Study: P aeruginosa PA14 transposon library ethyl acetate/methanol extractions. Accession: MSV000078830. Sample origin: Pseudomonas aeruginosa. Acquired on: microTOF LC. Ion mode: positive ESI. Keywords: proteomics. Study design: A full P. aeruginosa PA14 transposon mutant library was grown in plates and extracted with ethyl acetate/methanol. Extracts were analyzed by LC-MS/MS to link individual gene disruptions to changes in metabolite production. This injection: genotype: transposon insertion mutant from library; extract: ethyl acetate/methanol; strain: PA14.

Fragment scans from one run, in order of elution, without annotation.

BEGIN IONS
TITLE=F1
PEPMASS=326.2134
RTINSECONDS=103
70.072 5
98.057 8
116.072 15
126.051 6
167.159 5
180.100 5
197.095 7
211.144 6
213.123 100
214.130 13
252.110 7
274.180 6
300.118 8
322.186 6
END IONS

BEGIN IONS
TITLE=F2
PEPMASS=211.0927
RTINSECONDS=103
73.035 9
110.074 7
146.050 9
162.097 9
168.070 100
169.074 20
179.064 14
181.076 6
182.090 13
183.091 49
184.143 7
194.989 8
196.064 35
197.071 7
END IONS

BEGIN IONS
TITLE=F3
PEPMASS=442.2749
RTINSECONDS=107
70.066 5
86.099 6
133.059 5
147.076 6
173.128 15
185.166 10
201.130 4
213.089 20
214.094 3
230.115 100
231.118 7
233.073 7
244.130 31
245.127 6
END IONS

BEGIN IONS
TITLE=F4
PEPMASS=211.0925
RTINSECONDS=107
117.056 3
140.050 4
144.069 5
145.057 3
155.972 3
167.063 7
168.069 100
169.069 19
181.079 4
182.085 7
183.092 33
184.096 10
196.065 63
197.073 10
END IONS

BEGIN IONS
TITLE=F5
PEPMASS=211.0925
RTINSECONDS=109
71.060 6
78.042 4
118.045 5
138.126 11
141.059 5
168.069 100
169.072 12
179.054 10
182.080 14
183.089 30
193.073 8
196.062 26
197.069 22
198.071 5
END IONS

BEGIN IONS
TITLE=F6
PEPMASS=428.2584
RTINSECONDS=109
86.097 15
110.067 8
130.052 10
147.078 38
148.082 10
157.131 20
177.186 9
206.822 10
218.119 8
227.105 16
244.129 100
245.134 15
314.177 8
415.135 8
END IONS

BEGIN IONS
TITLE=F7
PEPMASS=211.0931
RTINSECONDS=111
115.037 7
120.047 7
142.064 7
167.067 8
168.068 100
169.070 19
179.057 6
181.085 6
182.069 7
183.092 41
196.063 37
197.071 25
209.065 7
209.130 8
END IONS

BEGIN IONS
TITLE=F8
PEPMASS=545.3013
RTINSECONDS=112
187.095 8
203.079 10
212.099 8
213.079 13
215.138 25
216.134 12
230.115 100
231.113 8
255.063 12
268.165 9
316.195 8
324.730 10
334.054 8
507.181 8
END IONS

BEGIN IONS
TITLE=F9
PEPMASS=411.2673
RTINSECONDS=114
70.067 8
84.049 7
116.072 11
147.074 32
169.135 13
171.157 7
197.139 7
213.125 100
214.132 9
215.095 11
217.160 7
227.096 11
244.128 59
265.075 8
END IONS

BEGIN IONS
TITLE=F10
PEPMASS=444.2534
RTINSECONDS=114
70.065 9
86.094 22
137.079 10
147.081 29
173.130 41
213.106 9
214.156 10
215.155 9
227.109 23
230.108 15
231.095 18
244.130 100
245.129 17
246.133 11
END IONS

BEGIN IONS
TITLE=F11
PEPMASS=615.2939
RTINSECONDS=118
129.103 12
150.059 6
181.095 5
209.096 8
229.157 7
240.133 12
247.112 100
248.116 9
286.146 7
341.189 4
351.162 6
369.175 14
466.227 4
615.290 6
END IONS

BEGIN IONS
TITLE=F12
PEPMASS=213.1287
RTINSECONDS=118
70.070 15
83.972 10
134.073 8
139.049 9
153.044 9
155.066 10
168.069 100
169.079 10
176.042 10
182.090 9
183.089 24
196.068 23
197.072 42
211.089 81
END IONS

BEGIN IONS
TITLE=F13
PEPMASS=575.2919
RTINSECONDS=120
120.081 23
121.083 13
136.044 13
173.134 14
213.121 16
216.105 13
217.130 56
227.112 13
245.127 23
302.164 14
331.156 24
341.156 16
384.113 14
428.213 100
END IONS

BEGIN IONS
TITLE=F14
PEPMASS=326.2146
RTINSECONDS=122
70.069 12
72.075 7
86.096 48
116.071 22
157.168 8
160.018 8
172.040 8
183.148 23
185.167 27
213.123 100
214.126 14
215.140 9
229.155 20
311.059 7
END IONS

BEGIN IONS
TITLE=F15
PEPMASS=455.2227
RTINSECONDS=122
70.065 13
84.043 7
102.054 12
144.061 6
167.087 14
195.077 11
196.076 9
213.089 12
215.141 100
216.141 10
225.122 11
229.075 7
245.125 9
338.144 6
END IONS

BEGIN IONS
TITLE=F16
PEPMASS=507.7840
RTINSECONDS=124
110.075 37
155.097 30
180.114 17
217.119 100
218.120 27
246.123 19
266.125 26
314.173 64
315.172 16
328.180 20
328.689 16
363.177 53
474.206 20
491.241 23
END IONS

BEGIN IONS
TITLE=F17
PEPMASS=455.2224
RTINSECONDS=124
70.065 10
84.043 11
167.081 7
195.075 14
213.087 18
215.140 100
216.090 5
225.122 6
241.083 13
292.132 13
314.136 7
339.130 9
375.110 7
425.208 9
END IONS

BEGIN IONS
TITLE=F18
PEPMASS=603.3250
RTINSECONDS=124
98.057 4
136.082 3
147.077 8
169.135 15
197.129 13
198.136 5
227.108 5
233.125 8
244.130 100
245.133 18
261.127 9
360.193 5
407.193 10
504.253 7
END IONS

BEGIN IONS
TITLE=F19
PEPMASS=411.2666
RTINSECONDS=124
70.067 9
72.082 6
86.098 11
116.084 6
153.101 6
171.150 10
183.158 6
207.042 7
213.124 100
214.131 9
235.090 6
261.125 13
298.177 6
313.142 6
END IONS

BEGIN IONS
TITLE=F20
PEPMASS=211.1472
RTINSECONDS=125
70.070 12
114.096 9
118.058 8
138.141 8
154.075 11
155.153 9
168.068 100
169.066 19
178.946 12
179.057 13
183.094 52
184.090 16
196.063 43
197.074 56
END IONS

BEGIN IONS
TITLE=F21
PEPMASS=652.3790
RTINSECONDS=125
180.113 6
183.150 4
208.106 15
217.120 18
226.118 6
276.173 6
314.172 100
315.176 10
321.193 9
322.180 7
339.204 14
340.199 5
436.256 5
634.347 9
END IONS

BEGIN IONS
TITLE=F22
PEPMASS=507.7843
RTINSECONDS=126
110.073 60
155.095 35
191.082 48
217.119 100
218.119 36
235.124 26
237.119 37
249.092 30
266.124 49
314.168 96
345.164 43
363.177 74
473.216 24
474.200 53
END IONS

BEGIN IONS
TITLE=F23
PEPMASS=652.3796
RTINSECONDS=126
180.118 5
183.157 5
207.102 5
208.109 14
217.120 26
226.117 11
276.167 6
314.172 100
315.176 10
321.194 16
322.179 12
339.202 26
427.254 8
634.358 13
END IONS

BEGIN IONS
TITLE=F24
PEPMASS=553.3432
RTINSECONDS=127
147.080 8
183.148 22
211.144 17
212.103 29
227.104 6
229.157 24
230.118 8
244.130 100
245.134 16
246.143 7
310.212 5
322.116 8
325.188 6
327.168 9
END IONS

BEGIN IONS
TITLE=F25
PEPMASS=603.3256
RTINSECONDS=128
136.075 10
147.075 12
169.135 22
197.126 21
227.105 4
233.127 16
244.131 100
245.120 5
326.173 7
360.189 7
407.191 10
408.189 5
504.241 6
603.319 7
END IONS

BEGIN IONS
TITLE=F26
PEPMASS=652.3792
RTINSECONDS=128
195.124 8
198.123 8
208.105 15
217.118 24
276.175 13
314.172 100
315.168 18
321.192 11
322.177 8
339.205 31
340.210 15
427.260 10
617.336 8
634.362 19
END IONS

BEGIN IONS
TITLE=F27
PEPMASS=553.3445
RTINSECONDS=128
86.096 5
130.052 6
183.151 11
195.077 5
201.123 9
211.142 27
212.103 11
213.110 6
227.100 5
244.129 100
245.131 18
310.203 5
343.193 8
407.263 5
END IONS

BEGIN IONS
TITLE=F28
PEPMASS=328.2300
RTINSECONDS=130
70.066 51
83.064 18
86.094 20
98.057 9
169.134 16
181.102 13
183.152 14
190.029 17
208.106 11
215.141 100
216.142 22
229.156 67
230.158 20
237.078 10
END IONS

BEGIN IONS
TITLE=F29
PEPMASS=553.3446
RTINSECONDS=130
130.053 7
147.078 13
169.132 5
183.150 5
197.130 3
211.144 29
212.105 5
227.105 10
229.153 3
244.131 100
245.132 10
282.217 3
310.213 3
343.189 4
END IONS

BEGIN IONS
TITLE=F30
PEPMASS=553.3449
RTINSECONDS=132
70.067 2
130.052 3
147.078 14
169.132 3
183.151 17
197.129 5
211.145 23
212.145 4
227.105 6
244.132 100
245.132 9
292.203 2
310.215 4
343.199 3
END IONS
